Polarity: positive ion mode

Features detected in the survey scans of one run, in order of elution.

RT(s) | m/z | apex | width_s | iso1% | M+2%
624 | 366.146 | 6.0e1 | 8 | - | -
624 | 1376.717 | 4.8e1 | 4 | 60 | -
624 | 702.357 | 3.7e1 | 5 | - | -
624 | 678.367 | 3.4e1 | 4 | - | -
624 | 1043.516 | 3.1e1 | 4 | 81 | -
624 | 568.233 | 2.5e1 | 6 | - | -
624 | 722.431 | 2.4e1 | 4 | - | -
624 | 715.338 | 2.2e1 | 5 | - | -
624 | 1406.666 | 2.1e1 | 3 | 110 | 43
624 | 704.327 | 8.1e1 | 5 | 68 | -
624 | 1376.740 | 6.6e1 | 3 | - | -
624 | 336.257 | 6.1e1 | 3 | - | -
624 | 571.242 | 4.6e1 | 10 | - | -
624 | 673.301 | 4.3e1 | 4 | - | -
624 | 633.294 | 3.0e1 | 7 | - | -
624 | 593.243 | 2.9e1 | 3 | - | -
624 | 366.642 | 2.9e1 | 4 | - | -
624 | 1152.646 | 2.4e1 | 6 | - | -
624 | 707.827 | 1.9e1 | 3 | - | -
625 | 243.212 | 4.3e1 | 7 | - | -
625 | 728.288 | 2.1e1 | 10 | - | -
625 | 1032.552 | 2.7e1 | 5 | - | -
627 | 390.324 | 2.8e1 | 5 | - | -
629 | 128.951 | 3.4e1 | 19 | - | -
629 | 705.836 | 2.8e1 | 4 | 93 | -
629 | 355.269 | 2.3e1 | 7 | - | -
630 | 701.353 | 7.3e1 | 3 | 38 | -
630 | 659.372 | 3.8e1 | 4 | - | -
630 | 367.644 | 3.2e1 | 6 | - | -
630 | 704.838 | 2.2e1 | 4 | - | -
630 | 696.392 | 2.9e1 | 4 | - | -
630 | 677.368 | 2.9e1 | 3 | - | -
630 | 412.210 | 1.9e1 | 7 | - | -
631 | 701.361 | 7.1e1 | 3 | - | -
631 | 336.258 | 5.7e1 | 9 | - | -
631 | 521.289 | 4.5e1 | 3 | - | -
631 | 243.207 | 2.4e1 | 5 | - | -
631 | 143.962 | 2.2e1 | 10 | - | -
632 | 186.964 | 3.0e1 | 14 | - | -
633 | 213.148 | 2.1e1 | 5 | - | -
633 | 492.266 | 5.9e1 | 3 | - | -
633 | 452.245 | 3.8e1 | 4 | - | -
633 | 100.508 | 2.9e1 | 49 | - | -
633 | 677.358 | 2.2e1 | 5 | - | -
634 | 696.400 | 3.5e1 | 6 | - | -
634 | 540.307 | 6.5e1 | 5 | - | -
637 | 141.960 | 3.9e1 | 15 | - | -
637 | 128.954 | 3.0e1 | 19 | - | -
639 | 660.370 | 2.6e1 | 4 | - | -
639 | 733.281 | 3.9e1 | 5 | - | -
639 | 366.147 | 3.0e1 | 4 | - | -
639 | 309.211 | 2.3e1 | 6 | - | -
639 | 728.287 | 2.2e1 | 5 | - | -
639 | 516.317 | 2.0e1 | 5 | 30 | -
640 | 515.320 | 7.4e1 | 6 | 29 | 8
640 | 677.368 | 4.9e1 | 4 | - | -
640 | 368.141 | 4.4e1 | 4 | - | -
640 | 706.822 | 3.7e1 | 3 | 31 | -
640 | 1353.746 | 2.3e1 | 3 | - | -
640 | 1375.722 | 7.6e1 | 3 | 68 | 21
640 | 704.331 | 7.5e1 | 2 | 75 | -
640 | 659.361 | 6.8e1 | 7 | - | -
640 | 633.275 | 4.4e1 | 4 | - | -
640 | 368.146 | 3.9e1 | 10 | 54 | -
640 | 367.650 | 3.8e1 | 6 | - | -
640 | 593.245 | 3.3e1 | 2 | - | -
640 | 715.326 | 3.2e1 | 4 | - | -
640 | 722.426 | 3.1e1 | 4 | - | -
640 | 1046.539 | 2.7e1 | 4 | - | -
640 | 1370.778 | 2.5e1 | 4 | 64 | -
640 | 734.294 | 2.0e1 | 4 | - | -
642 | 595.286 | 5.9e1 | 4 | - | -
642 | 617.271 | 3.8e1 | 3 | - | -
643 | 158.962 | 6.5e1 | 28 | - | -
643 | 111.520 | 2.2e1 | 17 | - | -
644 | 130.967 | 3.2e1 | 13 | - | -
645 | 458.265 | 2.9e1 | 6 | - | -
646 | 186.958 | 3.1e1 | 12 | - | -
646 | 139.990 | 2.8e1 | 8 | - | -
646 | 115.965 | 2.4e1 | 27 | - | -
647 | 540.311 | 5.0e1 | 3 | - | -
647 | 366.374 | 2.1e1 | 4 | - | -
648 | 412.208 | 2.3e1 | 6 | - | -
649 | 492.273 | 6.3e1 | 4 | - | -
649 | 186.965 | 3.4e1 | 7 | - | -
649 | 1046.545 | 3.3e1 | 12 | 61 | -
650 | 141.960 | 4.6e1 | 4 | - | -
650 | 140.998 | 2.0e1 | 3 | - | -
651 | 110.018 | 2.8e1 | 62 | - | -
651 | 130.968 | 2.6e1 | 14 | - | -
651 | 184.986 | 2.2e1 | 6 | - | -
654 | 520.267 | 7.7e1 | 4 | - | -
654 | 128.949 | 2.8e1 | 4 | - | -
655 | 139.990 | 3.4e1 | 3 | - | -
656 | 143.964 | 2.0e1 | 6 | - | -
657 | 113.965 | 4.3e1 | 51 | - | -
657 | 186.957 | 2.5e1 | 5 | - | -
658 | 1016.542 | 3.7e1 | 17 | - | -
658 | 186.961 | 2.5e1 | 6 | - | -
659 | 111.521 | 2.2e1 | 11 | - | -
